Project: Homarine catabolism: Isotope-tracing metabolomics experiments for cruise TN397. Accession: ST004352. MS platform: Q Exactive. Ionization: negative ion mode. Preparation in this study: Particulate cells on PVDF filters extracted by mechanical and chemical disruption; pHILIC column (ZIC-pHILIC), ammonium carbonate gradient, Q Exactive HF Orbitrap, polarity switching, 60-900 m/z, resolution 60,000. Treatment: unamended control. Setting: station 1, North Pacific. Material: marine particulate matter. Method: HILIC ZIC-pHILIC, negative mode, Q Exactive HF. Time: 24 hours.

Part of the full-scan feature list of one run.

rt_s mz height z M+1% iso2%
1397 82.0287 9.1e5 - - -
1399 74.9927 3.2e6 - - -
1401 95.0240 1.0e6 - - -
1401 107.0240 1.0e6 - - -
1401 97.0397 7.6e5 - - -
1401 132.9834 6.1e5 - - -
1401 61.0167 4.8e5 - - -
1404 61.0007 5.2e5 - - -
1407 122.0350 1.5e6 - - -
1407 82.0287 1.1e6 - - -
1407 148.0509 1.0e6 - - -
1408 98.0237 1.1e6 - - -
1408 93.0083 7.8e5 - - -
1408 81.0447 7.1e5 - - -
1408 121.0398 5.6e5 - - -
1409 80.9641 9.3e5 - - -
1409 74.0236 8.0e5 - - -
1409 76.9902 5.0e5 - - -
1414 121.0397 5.9e5 - - -
1415 122.0350 1.6e6 - - -
1415 107.0240 1.1e6 - - -
1415 95.0240 1.1e6 - - -
1415 105.0448 6.3e5 - - -
1417 97.0397 7.5e5 1 7 -
1417 96.0080 5.6e5 - - -
1418 99.0189 8.2e5 - - -
1419 94.9795 1.3e6 - - -
1420 132.9834 5.7e5 - - -
1425 76.9869 4.4e6 - - -
1425 66.0086 1.2e6 - - -
1425 74.0236 9.1e5 - - -
1425 97.0397 7.4e5 - - -
1425 69.0083 7.4e5 - - -
1426 134.0351 9.5e5 - - -
1426 93.0083 8.1e5 - - -
1427 61.9874 8.4e5 - - -
1429 91.0291 2.4e6 1 5 -
1429 122.0350 1.8e6 - - -
1429 95.0240 1.3e6 - - -
1429 61.9872 9.2e5 - - -
1429 108.0193 9.2e5 - - -
1429 111.0190 7.6e5 - - -
1429 119.0241 6.0e5 - - -
1433 132.9834 5.3e5 - - -
1434 80.9641 1.3e6 - - -
1434 61.9960 5.5e5 - - -
1435 99.0189 9.2e5 - - -
1436 65.0133 2.4e6 - - -
1436 92.0243 1.6e6 - - -
1436 107.0241 1.3e6 - - -
1436 111.0190 8.4e5 - - -
1436 65.9974 8.0e5 - - -
1436 97.0397 8.0e5 - - -
1436 110.0350 7.3e5 - - -
1436 121.0398 7.2e5 - - -
1436 96.0080 7.1e5 - - -
1436 113.0346 7.1e5 - - -
1436 81.0447 6.3e5 - - -
1437 86.0236 1.4e6 - - -
1437 74.0236 1.2e6 - - -
1437 124.0507 6.2e5 1 7 -
1438 94.9795 1.1e6 - - -
1439 156.0118 6.9e6 - - -
1439 90.9703 3.5e6 - - -
1439 132.9834 5.4e5 - - -
1440 109.0397 4.1e6 1 6 -
1440 111.0554 4.8e5 - - -
1441 76.9869 5.6e6 - - -
1441 73.0158 2.7e6 - - -
1441 93.0083 7.3e5 - - -
1441 137.0348 6.5e5 - - -
1442 96.9687 8.3e5 - - -
1445 136.0508 1.4e6 - - -
1445 82.0287 1.1e6 - - -
1445 125.0347 9.7e5 - - -
1445 99.0189 9.4e5 - - -
1445 111.0190 8.4e5 - - -
1445 96.0080 7.9e5 - - -
1445 152.0458 5.2e5 - - -
1446 108.0193 8.8e5 - - -
1448 74.0236 1.2e6 - - -
1448 97.0397 8.7e5 - - -
1448 132.0558 6.3e5 - - -
1455 94.9795 8.4e5 - - -
1458 125.0347 8.6e5 - - -
1459 83.0240 6.0e6 - - -
1459 76.9869 4.5e6 - - -
1459 68.0130 3.8e6 - - -
1459 74.0236 1.3e6 - - -
1459 107.0241 1.2e6 - - -
1459 95.0240 1.1e6 - - -
1459 132.0558 6.4e5 - - -
1459 119.0241 5.7e5 1 9 -
1460 98.0237 1.7e6 1 5 -
1460 82.0287 1.1e6 - - -
1460 99.0189 1.0e6 - - -
1460 75.0076 9.3e5 - - -
1460 96.0080 8.0e5 - - -
1460 121.0398 6.5e5 - - -
1460 72.9920 5.2e5 - - -
1463 95.0240 1.3e6 - - -
1463 108.0193 8.3e5 - - -
1463 107.0355 7.4e5 - - -
1464 74.0236 1.1e6 - - -
1464 96.0080 7.4e5 - - -
1466 96.9687 9.8e5 - - -
1466 94.9795 9.0e5 - - -
1470 96.0080 6.9e5 - - -
1470 124.0507 5.1e5 - - -
1471 61.0167 5.8e5 - - -
1471 132.9834 5.6e5 - - -
1472 76.9869 1.9e6 - - -
1474 94.9795 8.6e5 - - -
1474 132.0558 5.6e5 - - -
1475 111.0190 7.6e5 1 5 -
1476 74.0236 1.1e6 - - -
1476 99.0189 9.3e5 - - -
1476 125.0347 8.5e5 - - -
1481 99.0189 9.4e5 - - -
1481 96.0080 6.7e5 - - -
1482 96.9687 7.8e5 - - -
1484 80.9641 1.1e6 - - -
1484 114.0187 5.1e5 - - -
1487 95.0240 1.1e6 - - -
1490 108.0193 7.4e5 - - -
1493 94.9795 7.6e5 - - -
1495 99.0189 8.8e5 - - -
1496 122.0350 1.4e6 - - -
1496 86.0236 1.2e6 - - -
1496 82.0287 9.6e5 - - -
1496 97.0397 7.6e5 - - -
1496 113.0346 7.3e5 - - -
1496 96.0080 7.2e5 - - -
1496 121.0398 6.1e5 - - -
